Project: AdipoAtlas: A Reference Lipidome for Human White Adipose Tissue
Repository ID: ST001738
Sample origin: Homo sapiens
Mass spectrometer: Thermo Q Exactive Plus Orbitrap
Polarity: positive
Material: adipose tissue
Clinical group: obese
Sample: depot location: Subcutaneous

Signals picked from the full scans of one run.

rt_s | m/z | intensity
364 | 679.014 | 1.8e8
364 | 761.017 | 1.2e8
364 | 843.020 | 9.5e7
364 | 925.023 | 5.9e7
364 | 1007.026 | 4.1e7
364 | 1089.029 | 2.0e7
364 | 884.021 | 1.6e7
364 | 599.015 | 9.6e6
364 | 500.992 | 5.0e6
364 | 679.515 | 5.0e6
364 | 1048.529 | 4.0e6
365 | 966.024 | 1.1e7
365 | 1007.528 | 5.5e6
365 | 1089.531 | 3.9e6
365 | 927.028 | 3.5e6
365 | 638.514 | 3.4e6
365 | 582.995 | 3.4e6
365 | 186.999 | 2.9e6
365 | 664.998 | 2.8e6
365 | 187.999 | 2.8e7
365 | 1130.532 | 3.6e6
366 | 253.066 | 3.2e6
367 | 666.987 | 5.9e6
368 | 898.591 | 4.0e6
369 | 897.578 | 4.1e6
369 | 595.974 | 3.7e6
369 | 269.009 | 3.2e6
370 | 269.007 | 7.2e6
370 | 187.000 | 3.3e6
370 | 814.572 | 1.8e7
370 | 896.575 | 8.1e6
370 | 812.556 | 5.6e6
372 | 1116.569 | 3.2e6
373 | 788.556 | 8.6e7
373 | 870.559 | 2.2e7
373 | 952.562 | 8.0e6
373 | 1034.566 | 4.4e6
373 | 856.583 | 3.9e6
374 | 766.575 | 6.2e7
374 | 914.586 | 1.1e7
374 | 786.541 | 6.7e6
374 | 262.982 | 6.3e6
374 | 912.570 | 6.0e6
376 | 832.583 | 3.6e7
376 | 830.567 | 1.8e7
378 | 810.601 | 4.2e7
378 | 828.551 | 1.1e7
378 | 180.978 | 3.8e6
378 | 818.567 | 4.6e6
379 | 886.554 | 1.2e7
380 | 782.570 | 1.5e8
380 | 804.551 | 8.4e7
380 | 794.606 | 2.1e7
380 | 790.572 | 1.2e7
380 | 816.588 | 1.1e7
380 | 770.607 | 8.5e6
380 | 792.590 | 7.5e6
380 | 805.053 | 5.3e6
380 | 785.578 | 3.0e6
381 | 802.535 | 4.2e6
381 | 158.027 | 2.9e6
381 | 157.975 | 4.7e6
383 | 834.599 | 6.4e6
383 | 198.185 | 4.4e6
384 | 812.617 | 1.5e7
385 | 742.574 | 5.8e7
385 | 768.591 | 2.9e7
385 | 744.591 | 2.6e7
385 | 764.557 | 1.9e7
385 | 796.622 | 3.8e6
385 | 814.632 | 3.4e6
385 | 890.586 | 3.0e6
387 | 784.585 | 7.7e7
387 | 808.583 | 4.2e7
387 | 806.567 | 2.4e7
387 | 824.556 | 3.8e6
387 | 157.975 | 5.5e6
388 | 158.027 | 3.3e6
388 | 786.600 | 1.3e8
389 | 788.617 | 4.2e7
390 | 716.559 | 8.0e6
391 | 772.585 | 3.9e6
391 | 216.086 | 2.9e6
391 | 740.557 | 4.2e6
391 | 774.602 | 3.9e6
392 | 763.594 | 5.7e6
392 | 798.541 | 3.0e6
393 | 158.027 | 3.5e6
394 | 760.584 | 3.6e8
394 | 758.569 | 2.6e8
394 | 780.551 | 4.2e7
394 | 718.575 | 2.7e7
394 | 775.595 | 2.0e7
394 | 770.606 | 8.0e6
394 | 772.622 | 4.4e6
394 | 784.571 | 2.9e6
395 | 752.607 | 9.2e6
396 | 753.613 | 1.4e8
396 | 746.570 | 7.1e6
396 | 744.554 | 2.9e6
397 | 732.554 | 1.2e8
397 | 754.536 | 1.4e7
397 | 730.538 | 6.9e6
397 | 690.543 | 5.7e6
397 | 763.605 | 3.9e6
398 | 746.606 | 2.3e7
398 | 744.590 | 1.6e7
398 | 198.185 | 4.8e6
398 | 748.586 | 3.7e6
398 | 756.552 | 2.3e7
398 | 736.576 | 1.6e7
399 | 214.090 | 6.6e7
399 | 158.027 | 3.8e6
400 | 734.569 | 1.5e8
400 | 720.554 | 9.7e6
402 | 706.538 | 4.2e7
402 | 728.520 | 6.2e6
402 | 704.522 | 3.9e6
403 | 720.590 | 2.2e7
403 | 270.155 | 6.2e6
404 | 275.110 | 7.7e6
404 | 253.128 | 6.8e6
405 | 199.001 | 1.1e7
406 | 180.978 | 2.8e6
406 | 214.090 | 6.9e7
407 | 692.559 | 3.3e6
408 | 200.997 | 4.5e6
411 | 214.090 | 6.7e7
412 | 157.975 | 6.5e6
415 | 180.979 | 3.1e6
417 | 158.013 | 4.5e6
418 | 214.090 | 6.6e7
421 | 200.997 | 4.3e6
423 | 181.029 | 6.2e6
431 | 297.155 | 3.9e6
432 | 214.090 | 6.9e7
432 | 314.181 | 1.4e7
432 | 319.137 | 5.9e6
434 | 214.090 | 6.9e7
435 | 198.185 | 6.1e6
440 | 200.997 | 3.4e6
442 | 815.700 | 4.5e6
444 | 216.086 | 3.2e6
451 | 158.027 | 4.3e6
453 | 181.028 | 3.8e6
453 | 833.650 | 3.6e6
453 | 200.997 | 3.0e6
453 | 733.622 | 3.0e6
455 | 813.684 | 9.8e7
455 | 811.669 | 4.5e7
455 | 835.666 | 7.1e6
455 | 809.652 | 3.3e6
455 | 426.319 | 3.4e6
457 | 799.669 | 1.2e7
457 | 199.001 | 6.6e6
457 | 705.590 | 2.0e7
458 | 785.653 | 2.8e7
459 | 158.027 | 4.3e6
462 | 158.027 | 4.3e6
462 | 216.085 | 3.3e6
463 | 787.669 | 4.2e7
463 | 738.647 | 3.7e7
463 | 759.637 | 2.9e7
463 | 757.622 | 1.2e7
463 | 801.685 | 9.5e6
463 | 816.704 | 7.5e6
463 | 773.653 | 4.8e6
467 | 731.606 | 5.4e7
467 | 729.590 | 2.2e7
467 | 815.697 | 1.3e7
467 | 199.001 | 6.8e6
467 | 753.588 | 3.6e6
467 | 745.622 | 3.1e6
468 | 181.028 | 3.8e6
469 | 358.207 | 8.2e6
469 | 158.027 | 4.1e6
470 | 717.590 | 5.2e6
471 | 164.128 | 4.1e6
473 | 703.575 | 3.7e8
473 | 701.559 | 6.0e7
473 | 725.556 | 1.3e7
473 | 184.073 | 7.1e6
473 | 371.264 | 4.5e6
474 | 214.090 | 7.9e7
474 | 158.027 | 4.8e6
475 | 164.128 | 7.1e6
475 | 689.559 | 1.9e7
477 | 675.544 | 5.9e7
477 | 164.128 | 8.0e6
477 | 426.358 | 5.8e6
477 | 181.028 | 3.9e6
477 | 697.526 | 2.9e6
481 | 158.027 | 4.3e6
483 | 647.512 | 6.1e7
483 | 157.975 | 3.9e6
483 | 669.494 | 6.1e6
485 | 403.361 | 1.5e7
485 | 400.342 | 5.5e6
485 | 506.361 | 3.7e6
486 | 544.340 | 3.4e6
